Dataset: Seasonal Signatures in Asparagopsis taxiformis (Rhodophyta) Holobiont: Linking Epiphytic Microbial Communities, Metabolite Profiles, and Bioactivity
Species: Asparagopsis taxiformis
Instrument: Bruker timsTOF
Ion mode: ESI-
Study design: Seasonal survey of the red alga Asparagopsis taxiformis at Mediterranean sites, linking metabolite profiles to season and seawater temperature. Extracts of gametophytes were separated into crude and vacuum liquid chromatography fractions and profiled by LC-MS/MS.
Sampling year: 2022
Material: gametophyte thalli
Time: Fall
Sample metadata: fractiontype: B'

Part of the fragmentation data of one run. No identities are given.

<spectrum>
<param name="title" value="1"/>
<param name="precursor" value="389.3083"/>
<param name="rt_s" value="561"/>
<mz>329.2882</mz>
<intensity>100</intensity>
</spectrum>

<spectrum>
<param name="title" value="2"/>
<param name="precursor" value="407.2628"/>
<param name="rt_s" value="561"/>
<mz>389.2555 407.2655 390.2597 391.2560</mz>
<intensity>100 54 47 20</intensity>
</spectrum>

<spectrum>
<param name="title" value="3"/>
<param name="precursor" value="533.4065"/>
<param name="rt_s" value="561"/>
<mz>473.3844 474.3873 126.9057 475.3862</mz>
<intensity>100 44 22 12</intensity>
</spectrum>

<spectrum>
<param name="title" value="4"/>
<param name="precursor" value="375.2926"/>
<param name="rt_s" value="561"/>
<mz>281.2397</mz>
<intensity>100</intensity>
</spectrum>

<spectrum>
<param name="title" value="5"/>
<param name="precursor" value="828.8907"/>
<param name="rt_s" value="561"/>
<mz>126.9051</mz>
<intensity>100</intensity>
</spectrum>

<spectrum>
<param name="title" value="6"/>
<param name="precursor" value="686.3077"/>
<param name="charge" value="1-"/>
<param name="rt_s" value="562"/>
<mz>126.9048 312.2899 641.5722 642.5790 313.2904</mz>
<intensity>100 21 21 5 4</intensity>
</spectrum>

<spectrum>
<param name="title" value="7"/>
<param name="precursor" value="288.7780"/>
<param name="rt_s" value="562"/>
<mz>126.9039 269.2166</mz>
<intensity>100 87</intensity>
</spectrum>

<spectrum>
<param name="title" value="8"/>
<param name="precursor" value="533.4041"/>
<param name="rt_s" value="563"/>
<mz>473.3854 474.3883 126.9053 475.3875</mz>
<intensity>100 36 16 11</intensity>
</spectrum>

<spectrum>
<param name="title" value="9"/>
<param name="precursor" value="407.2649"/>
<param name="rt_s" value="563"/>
<mz>389.2546 407.2679 390.2544 389.2757 199.0060</mz>
<intensity>100 78 58 18 15</intensity>
</spectrum>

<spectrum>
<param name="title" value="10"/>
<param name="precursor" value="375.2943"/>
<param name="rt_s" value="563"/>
<mz>281.2449</mz>
<intensity>100</intensity>
</spectrum>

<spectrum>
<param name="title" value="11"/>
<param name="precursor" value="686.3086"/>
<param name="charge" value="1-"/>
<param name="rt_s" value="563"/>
<mz>126.9053 641.5687 312.2938 642.5723</mz>
<intensity>100 21 5 5</intensity>
</spectrum>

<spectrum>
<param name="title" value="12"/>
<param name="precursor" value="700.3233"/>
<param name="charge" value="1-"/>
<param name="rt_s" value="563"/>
<mz>312.2919 641.5726 126.9052 313.2947 642.5739 476.2746 496.2808 284.9982 456.2734 264.9907 516.2875 517.2900 497.2889 305.0025 540.2742 314.2992 477.2782</mz>
<intensity>100 74 48 23 22 17 14 11 10 8 7 7 7 5 5 5 4</intensity>
</spectrum>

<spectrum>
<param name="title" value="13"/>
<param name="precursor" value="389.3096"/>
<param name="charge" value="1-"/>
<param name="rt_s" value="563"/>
<mz>329.2869</mz>
<intensity>100</intensity>
</spectrum>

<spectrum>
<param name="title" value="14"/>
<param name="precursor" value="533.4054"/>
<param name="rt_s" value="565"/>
<mz>473.3855 474.3864 126.9047 475.3920 475.3738</mz>
<intensity>100 30 15 11 6</intensity>
</spectrum>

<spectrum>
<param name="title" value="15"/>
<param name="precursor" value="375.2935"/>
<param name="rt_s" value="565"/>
<mz>281.2527</mz>
<intensity>100</intensity>
</spectrum>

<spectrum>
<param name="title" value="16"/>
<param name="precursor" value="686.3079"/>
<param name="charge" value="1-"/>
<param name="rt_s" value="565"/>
<mz>126.9055 641.5727 312.2895 642.5744 476.2755 474.4930 313.2889 313.3001</mz>
<intensity>100 21 16 7 7 5 5 4</intensity>
</spectrum>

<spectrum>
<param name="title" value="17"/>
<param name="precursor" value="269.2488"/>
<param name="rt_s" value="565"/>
<mz>269.2497 126.9043</mz>
<intensity>100 4</intensity>
</spectrum>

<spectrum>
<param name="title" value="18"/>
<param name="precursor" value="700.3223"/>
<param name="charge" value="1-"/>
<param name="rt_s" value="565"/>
<mz>312.2919 641.5741 126.9052 642.5779 476.2755 313.2932 496.2810 516.2901 517.2898 540.2706 456.2725 477.2833 497.2838</mz>
<intensity>100 89 58 24 14 14 13 13 7 6 6 6 4</intensity>
</spectrum>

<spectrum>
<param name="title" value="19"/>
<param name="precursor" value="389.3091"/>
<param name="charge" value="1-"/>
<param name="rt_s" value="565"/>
<mz>329.2903</mz>
<intensity>100</intensity>
</spectrum>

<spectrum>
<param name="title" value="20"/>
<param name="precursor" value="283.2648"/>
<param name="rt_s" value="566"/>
<mz>283.2646 283.2769 282.2510</mz>
<intensity>100 14 11</intensity>
</spectrum>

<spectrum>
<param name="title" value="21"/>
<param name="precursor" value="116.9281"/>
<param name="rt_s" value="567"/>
<mz>116.9277 100.9272</mz>
<intensity>100 70</intensity>
</spectrum>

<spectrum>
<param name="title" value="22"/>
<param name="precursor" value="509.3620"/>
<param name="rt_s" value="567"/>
<mz>126.9059 389.2769 364.1922</mz>
<intensity>100 43 39</intensity>
</spectrum>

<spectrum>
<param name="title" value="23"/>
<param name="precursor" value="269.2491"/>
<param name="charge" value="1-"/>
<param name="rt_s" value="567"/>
<mz>269.2496</mz>
<intensity>100</intensity>
</spectrum>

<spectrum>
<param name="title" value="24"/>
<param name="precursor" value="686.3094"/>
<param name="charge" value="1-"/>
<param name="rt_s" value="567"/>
<mz>126.9052 641.5764 312.2913</mz>
<intensity>100 14 8</intensity>
</spectrum>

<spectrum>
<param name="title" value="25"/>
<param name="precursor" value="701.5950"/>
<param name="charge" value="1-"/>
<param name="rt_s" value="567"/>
<mz>641.5723 312.2914 642.5763 126.9048 496.2833 313.2944 476.2782 643.5754 497.2845 456.2679 516.2863 477.2829 457.2714</mz>
<intensity>100 85 60 56 22 19 13 12 10 9 9 5 4</intensity>
</spectrum>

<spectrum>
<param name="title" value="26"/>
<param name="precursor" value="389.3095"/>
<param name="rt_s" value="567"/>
<mz>329.2935</mz>
<intensity>100</intensity>
</spectrum>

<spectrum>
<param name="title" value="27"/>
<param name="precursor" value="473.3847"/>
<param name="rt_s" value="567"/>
<mz>473.3824 387.2771</mz>
<intensity>100 14</intensity>
</spectrum>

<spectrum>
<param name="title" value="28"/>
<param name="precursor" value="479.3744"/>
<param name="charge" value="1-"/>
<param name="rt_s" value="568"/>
<mz>126.9043</mz>
<intensity>100</intensity>
</spectrum>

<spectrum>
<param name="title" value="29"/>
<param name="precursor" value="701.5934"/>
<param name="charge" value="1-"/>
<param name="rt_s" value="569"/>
<mz>641.5731 312.2913 642.5738 126.9051 476.2776 313.2953 643.5778 496.2836 477.2768 516.2875 305.0026 517.2861 456.2707 641.5398</mz>
<intensity>100 63 43 35 15 13 12 10 9 8 6 6 5 5</intensity>
</spectrum>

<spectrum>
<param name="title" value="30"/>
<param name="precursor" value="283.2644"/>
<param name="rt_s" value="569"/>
<mz>283.2656 221.0650</mz>
<intensity>100 20</intensity>
</spectrum>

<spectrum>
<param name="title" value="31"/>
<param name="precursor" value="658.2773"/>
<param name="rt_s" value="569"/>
<mz>126.9054</mz>
<intensity>100</intensity>
</spectrum>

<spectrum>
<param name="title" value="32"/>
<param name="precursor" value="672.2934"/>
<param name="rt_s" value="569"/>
<mz>126.9051 284.2593 172.9089</mz>
<intensity>100 19 5</intensity>
</spectrum>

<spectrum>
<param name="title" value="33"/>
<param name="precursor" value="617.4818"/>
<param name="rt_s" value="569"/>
<mz>126.9055 601.4502 531.3773 363.1863 532.3764 602.4517 171.1371</mz>
<intensity>100 71 54 36 32 13 12</intensity>
</spectrum>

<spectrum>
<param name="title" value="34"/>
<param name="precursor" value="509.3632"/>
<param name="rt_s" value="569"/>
<mz>126.9060 111.0806 223.0589</mz>
<intensity>100 71 57</intensity>
</spectrum>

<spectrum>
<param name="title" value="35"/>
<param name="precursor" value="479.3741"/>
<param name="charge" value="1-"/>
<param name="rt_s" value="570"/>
<mz>390.2573</mz>
<intensity>100</intensity>
</spectrum>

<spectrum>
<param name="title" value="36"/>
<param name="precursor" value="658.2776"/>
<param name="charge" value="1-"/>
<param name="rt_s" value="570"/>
<mz>126.9052</mz>
<intensity>100</intensity>
</spectrum>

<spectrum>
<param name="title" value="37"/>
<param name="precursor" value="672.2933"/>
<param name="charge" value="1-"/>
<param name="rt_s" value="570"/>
<mz>126.9052 284.2598 488.2572 285.2619</mz>
<intensity>100 34 6 5</intensity>
</spectrum>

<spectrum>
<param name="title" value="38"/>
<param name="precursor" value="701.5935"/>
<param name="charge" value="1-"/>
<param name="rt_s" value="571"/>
<mz>641.5742 642.5759 312.2910 126.9050 643.5738 313.2914 496.2767 516.2872 456.2722 476.2756 540.2740</mz>
<intensity>100 65 61 30 18 14 12 12 11 6 5</intensity>
</spectrum>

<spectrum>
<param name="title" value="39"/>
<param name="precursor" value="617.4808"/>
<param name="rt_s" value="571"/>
<mz>126.9044 363.1845 601.4546 531.3688 617.4838 532.3700 364.1854 602.4589</mz>
<intensity>100 67 63 37 33 22 22 12</intensity>
</spectrum>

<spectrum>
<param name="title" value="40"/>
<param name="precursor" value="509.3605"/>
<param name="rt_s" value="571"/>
<mz>126.9058 363.1840 269.2486 363.1979</mz>
<intensity>100 85 54 54</intensity>
</spectrum>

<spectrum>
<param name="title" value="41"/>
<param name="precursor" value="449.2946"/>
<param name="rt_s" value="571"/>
<mz>363.1851 433.2608 434.2606 191.1531 364.1858 405.2901 126.9021 364.1729 365.1784</mz>
<intensity>100 56 25 22 21 19 18 18 14</intensity>
</spectrum>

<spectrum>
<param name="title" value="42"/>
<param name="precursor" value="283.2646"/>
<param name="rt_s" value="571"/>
<mz>283.2648 168.1873</mz>
<intensity>100 11</intensity>
</spectrum>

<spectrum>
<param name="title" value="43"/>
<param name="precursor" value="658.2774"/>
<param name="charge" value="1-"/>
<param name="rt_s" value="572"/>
<mz>126.9052</mz>
<intensity>100</intensity>
</spectrum>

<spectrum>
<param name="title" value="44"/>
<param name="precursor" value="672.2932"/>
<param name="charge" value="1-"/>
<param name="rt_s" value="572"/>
<mz>126.9051 284.2591 468.2491 172.9129</mz>
<intensity>100 26 5 4</intensity>
</spectrum>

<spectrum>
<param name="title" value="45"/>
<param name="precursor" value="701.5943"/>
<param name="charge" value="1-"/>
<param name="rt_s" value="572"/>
<mz>641.5734 642.5779 312.2903 126.9054 643.5729 313.2939 516.2862 476.2697 496.2739</mz>
<intensity>100 54 36 29 14 6 5 4 4</intensity>
</spectrum>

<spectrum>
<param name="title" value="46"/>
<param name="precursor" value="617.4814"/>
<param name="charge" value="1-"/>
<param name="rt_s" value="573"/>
<mz>126.9056 363.1851 531.3742 601.4493 602.4478 617.4846 532.3768 364.1915 532.3577 603.4469</mz>
<intensity>100 82 73 70 41 35 22 18 14 13</intensity>
</spectrum>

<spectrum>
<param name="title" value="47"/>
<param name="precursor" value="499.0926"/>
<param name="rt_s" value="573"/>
<mz>126.9064</mz>
<intensity>100</intensity>
</spectrum>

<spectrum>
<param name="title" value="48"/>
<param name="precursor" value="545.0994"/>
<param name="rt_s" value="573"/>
<mz>126.9058 469.2341 468.2333</mz>
<intensity>100 91 67</intensity>
</spectrum>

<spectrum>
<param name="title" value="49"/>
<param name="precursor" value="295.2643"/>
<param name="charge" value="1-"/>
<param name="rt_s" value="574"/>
<mz>295.2646 295.2444</mz>
<intensity>100 3</intensity>
</spectrum>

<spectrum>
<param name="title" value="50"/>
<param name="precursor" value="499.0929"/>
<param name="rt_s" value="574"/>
<mz>126.9047</mz>
<intensity>100</intensity>
</spectrum>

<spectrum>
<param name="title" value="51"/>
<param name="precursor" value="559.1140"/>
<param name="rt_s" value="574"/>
<mz>126.9065 501.4192</mz>
<intensity>100 57</intensity>
</spectrum>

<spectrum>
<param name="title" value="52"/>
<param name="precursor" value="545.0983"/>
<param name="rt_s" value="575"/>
<mz>126.9044 467.2290</mz>
<intensity>100 72</intensity>
</spectrum>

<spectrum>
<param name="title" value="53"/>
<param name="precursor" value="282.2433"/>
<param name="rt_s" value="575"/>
<mz>281.2495 282.2533 282.2401</mz>
<intensity>100 50 33</intensity>
</spectrum>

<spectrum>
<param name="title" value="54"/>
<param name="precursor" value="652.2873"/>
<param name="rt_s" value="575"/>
<mz>126.9051 282.2782 284.2575</mz>
<intensity>100 43 25</intensity>
</spectrum>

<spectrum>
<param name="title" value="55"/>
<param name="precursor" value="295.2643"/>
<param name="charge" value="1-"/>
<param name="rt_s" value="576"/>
<mz>295.2646</mz>
<intensity>100</intensity>
</spectrum>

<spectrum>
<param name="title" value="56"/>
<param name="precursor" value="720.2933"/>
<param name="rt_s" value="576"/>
<mz>126.9053 328.2831 284.2956 312.2904 313.2926</mz>
<intensity>100 16 15 10 10</intensity>
</spectrum>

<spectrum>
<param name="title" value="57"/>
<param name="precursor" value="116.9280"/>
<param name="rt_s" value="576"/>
<mz>116.9280 100.9251</mz>
<intensity>100 49</intensity>
</spectrum>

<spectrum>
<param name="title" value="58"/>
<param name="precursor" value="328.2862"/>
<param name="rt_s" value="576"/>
<mz>313.2579 269.2527 283.2690 281.2485 282.2426 311.2693 282.2536</mz>
<intensity>100 71 67 59 58 47 42</intensity>
</spectrum>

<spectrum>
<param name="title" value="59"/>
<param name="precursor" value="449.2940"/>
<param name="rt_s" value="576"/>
<mz>363.1877 433.2619 364.1832 435.2605 363.1691 434.2624</mz>
<intensity>100 85 55 20 20 16</intensity>
</spectrum>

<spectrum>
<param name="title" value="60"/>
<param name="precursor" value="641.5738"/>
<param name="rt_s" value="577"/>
<mz>126.9057 641.5724</mz>
<intensity>100 55</intensity>
</spectrum>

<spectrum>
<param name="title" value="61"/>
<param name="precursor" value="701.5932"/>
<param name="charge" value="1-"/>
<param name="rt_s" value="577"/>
<mz>641.5721 642.5747 126.9051 312.2925 643.5738 496.2838 476.2699</mz>
<intensity>100 64 54 25 13 5 5</intensity>
</spectrum>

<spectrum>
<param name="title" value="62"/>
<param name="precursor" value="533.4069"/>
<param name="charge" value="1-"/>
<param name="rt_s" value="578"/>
<mz>473.3860 474.3879 475.3892 126.9043</mz>
<intensity>100 41 9 6</intensity>
</spectrum>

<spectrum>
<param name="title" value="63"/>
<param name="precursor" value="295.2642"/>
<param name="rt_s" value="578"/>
<mz>295.2651 221.2211</mz>
<intensity>100 5</intensity>
</spectrum>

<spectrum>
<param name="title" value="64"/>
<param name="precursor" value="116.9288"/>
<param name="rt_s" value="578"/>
<mz>116.9295</mz>
<intensity>100</intensity>
</spectrum>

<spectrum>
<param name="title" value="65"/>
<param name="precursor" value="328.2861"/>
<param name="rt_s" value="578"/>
<mz>313.2583 269.2456 311.2777 284.2658 282.2544</mz>
<intensity>100 81 39 38 37</intensity>
</spectrum>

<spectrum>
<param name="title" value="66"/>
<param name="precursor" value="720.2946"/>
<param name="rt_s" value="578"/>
<mz>126.9052 312.2920 284.2951 328.2904 285.2974 371.6766 666.0043</mz>
<intensity>100 21 18 8 6 5 5</intensity>
</spectrum>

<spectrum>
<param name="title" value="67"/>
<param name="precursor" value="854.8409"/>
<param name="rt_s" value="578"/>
<mz>126.9052</mz>
<intensity>100</intensity>
</spectrum>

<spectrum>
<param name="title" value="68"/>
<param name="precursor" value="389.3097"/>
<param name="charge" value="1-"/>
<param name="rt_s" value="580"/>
<mz>329.2889 330.2852</mz>
<intensity>100 58</intensity>
</spectrum>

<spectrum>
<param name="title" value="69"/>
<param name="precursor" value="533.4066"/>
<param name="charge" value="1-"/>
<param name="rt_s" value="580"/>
<mz>473.3854 474.3893 475.3855 126.9044</mz>
<intensity>100 39 12 7</intensity>
</spectrum>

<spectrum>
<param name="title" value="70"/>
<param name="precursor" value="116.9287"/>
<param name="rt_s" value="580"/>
<mz>100.9265 116.9289</mz>
<intensity>100 96</intensity>
</spectrum>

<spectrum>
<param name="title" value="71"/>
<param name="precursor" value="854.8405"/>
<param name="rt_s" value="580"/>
<mz>126.9050</mz>
<intensity>100</intensity>
</spectrum>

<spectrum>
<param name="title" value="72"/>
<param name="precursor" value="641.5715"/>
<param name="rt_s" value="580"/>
<mz>126.9054 641.5779</mz>
<intensity>100 56</intensity>
</spectrum>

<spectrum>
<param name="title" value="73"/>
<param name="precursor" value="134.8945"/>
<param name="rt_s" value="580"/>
<mz>134.8946</mz>
<intensity>100</intensity>
</spectrum>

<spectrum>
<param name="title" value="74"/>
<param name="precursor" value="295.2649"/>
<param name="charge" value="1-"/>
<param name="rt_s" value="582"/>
<mz>295.2643 232.9211</mz>
<intensity>100 2</intensity>
</spectrum>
